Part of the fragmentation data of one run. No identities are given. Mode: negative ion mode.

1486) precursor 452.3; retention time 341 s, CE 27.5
(255.2 10000)
(256.2 1223)

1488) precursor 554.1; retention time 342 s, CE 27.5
(407.3 10000)
(433.3 455)

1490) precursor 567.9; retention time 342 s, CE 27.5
(407.3 10000)
(505.3 522)
(506.5 548)
(522.7 417)
(534.7 426)
(549.4 606)

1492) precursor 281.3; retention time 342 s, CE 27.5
(96.9 658)
(150.2 594)
(162.1 603)
(191.2 773)
(218.9 616)
(225.3 508)
(226.6 456)
(237.1 898)
(238.2 722)
(249.0 1160)
(253.4 468)
(260.3 806)
(262.2 6782)
(263.3 10000)
(264.3 1549)
(265.6 571)
(281.2 6851)

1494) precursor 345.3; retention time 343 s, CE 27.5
(313.3 10000)
(314.3 2202)
(331.3 498)

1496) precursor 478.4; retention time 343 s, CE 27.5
(281.3 10000)
(282.2 549)

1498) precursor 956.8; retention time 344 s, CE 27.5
(281.2 1196)
(478.4 10000)

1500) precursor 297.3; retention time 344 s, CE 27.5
(183.0 579)
(202.1 558)
(268.4 442)
(279.2 10000)
(280.3 1589)
(297.2 4624)

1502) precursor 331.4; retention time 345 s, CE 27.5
(313.3 10000)
(314.3 1796)

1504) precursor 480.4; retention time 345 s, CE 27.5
(281.3 3320)
(282.3 10000)
(283.2 853)

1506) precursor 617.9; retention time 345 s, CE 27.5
(197.2 1105)
(242.3 667)
(273.1 893)
(280.6 705)
(281.4 671)
(283.6 712)
(304.3 609)
(319.6 634)
(351.4 745)
(352.4 1083)
(378.4 621)
(408.5 1113)
(457.3 10000)
(479.7 522)
(483.4 856)
(497.8 538)
(499.2 1006)
(528.3 545)
(540.4 596)
(542.2 8311)
(555.6 781)
(556.3 1006)
(584.3 759)
(585.5 584)
(588.9 564)
(598.6 1597)
(599.5 3101)
(600.6 3149)

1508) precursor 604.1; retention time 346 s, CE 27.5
(457.3 10000)
(483.3 1281)
(541.8 1545)
(542.4 6001)

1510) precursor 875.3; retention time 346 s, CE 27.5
(728.6 945)
(741.7 10000)
(742.6 5811)
(743.7 2722)

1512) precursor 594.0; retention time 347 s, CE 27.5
(293.2 428)
(294.2 511)
(311.2 2117)
(323.1 439)
(424.4 425)
(433.3 10000)
(459.1 1224)
(474.4 507)
(493.8 403)
(499.2 2339)
(500.3 1498)
(504.2 579)
(518.6 878)
(532.4 1967)
(536.8 472)
(546.6 634)
(549.3 1321)
(550.2 1058)
(560.7 496)
(561.9 1062)
(566.2 555)
(574.8 872)
(575.8 1895)
(576.7 589)

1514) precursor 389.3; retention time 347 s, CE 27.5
(297.2 10000)
(315.2 7261)

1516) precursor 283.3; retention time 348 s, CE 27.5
(83.0 1278)
(109.1 737)
(135.1 1649)
(155.1 587)
(159.1 904)
(161.0 696)
(163.1 855)
(173.1 828)
(174.1 5386)
(175.1 425)
(179.1 437)
(185.0 505)
(187.1 2458)
(188.4 495)
(189.1 769)
(199.1 2922)
(200.2 808)
(214.2 412)
(263.1 957)
(265.2 10000)
(266.3 1735)

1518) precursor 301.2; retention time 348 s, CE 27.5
(203.1 623)
(257.2 10000)
(283.2 460)

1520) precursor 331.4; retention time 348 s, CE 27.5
(313.3 10000)
(314.3 2439)
(331.3 493)

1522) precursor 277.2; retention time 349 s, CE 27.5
(179.2 508)
(233.2 10000)
(257.3 426)
(259.1 2681)

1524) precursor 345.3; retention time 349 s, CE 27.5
(313.3 10000)
(314.3 1477)
(331.3 451)

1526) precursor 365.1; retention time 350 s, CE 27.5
(273.1 10000)
(291.2 9702)

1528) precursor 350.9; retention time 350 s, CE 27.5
(233.1 10000)
(259.2 2749)
(277.1 4578)
(335.1 2976)
(336.2 2891)
(337.4 489)

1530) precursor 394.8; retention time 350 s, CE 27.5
(130.2 756)
(253.3 1182)
(259.2 1622)
(277.3 2500)
(295.1 894)
(302.2 1337)
(303.1 1121)
(309.8 1376)
(319.2 858)
(320.2 1455)
(323.2 2391)
(338.2 10000)
(339.8 1097)
(348.7 793)
(350.6 4446)
(351.3 4722)
(352.3 1400)
(354.3 1926)
(355.4 771)
(357.9 1060)
(362.0 807)
(363.3 2551)
(366.4 7402)
(367.5 1375)
(372.0 1929)
(376.2 2096)
(377.2 3367)
(379.3 942)

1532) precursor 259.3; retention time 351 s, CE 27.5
(81.0 1248)
(83.1 4844)
(95.0 1353)
(97.0 3643)
(108.9 4238)
(119.0 454)
(123.0 1793)
(146.0 1775)
(147.1 432)
(149.1 1532)
(159.1 2842)
(160.1 482)
(163.2 2461)
(173.0 889)
(174.2 487)
(175.2 878)
(202.3 437)
(203.1 2075)
(204.1 478)
(231.1 5400)
(232.2 874)
(239.1 10000)
(240.2 2727)
(241.1 2277)
(242.2 454)
(255.3 867)
(257.2 732)

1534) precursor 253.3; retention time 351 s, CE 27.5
(82.7 187)
(209.3 357)
(217.2 141)
(221.2 157)
(235.3 3459)
(236.3 749)
(253.2 10000)

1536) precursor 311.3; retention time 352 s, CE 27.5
(183.0 3936)
(184.0 660)
(197.0 419)
(251.0 460)
(293.2 10000)
(294.3 3247)
(311.4 1976)

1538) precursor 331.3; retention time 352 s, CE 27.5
(313.3 10000)
(314.3 2009)
(331.3 468)

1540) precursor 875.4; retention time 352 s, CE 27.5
(714.5 692)
(728.6 5659)
(741.8 10000)
(742.7 5562)
(743.7 2556)
(754.6 748)
(813.6 497)

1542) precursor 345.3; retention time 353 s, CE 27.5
(313.4 10000)
(314.4 1351)

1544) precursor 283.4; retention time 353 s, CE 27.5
(134.9 311)
(160.9 434)
(174.1 303)
(187.1 385)
(211.0 377)
(215.1 514)
(223.2 291)
(224.9 392)
(235.2 283)
(239.3 605)
(253.1 485)
(255.2 898)
(264.1 1409)
(265.2 6499)
(266.3 1672)
(269.3 292)
(283.3 10000)

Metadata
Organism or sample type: Rattus norvegicus
Mass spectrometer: Thermo Q Exactive Orbitrap
Material: brain tissue
Method: negative mode, reversed phase C18-PFP
Sample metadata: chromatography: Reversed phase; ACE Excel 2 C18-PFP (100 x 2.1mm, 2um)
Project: Cocaine administration and withdrawal
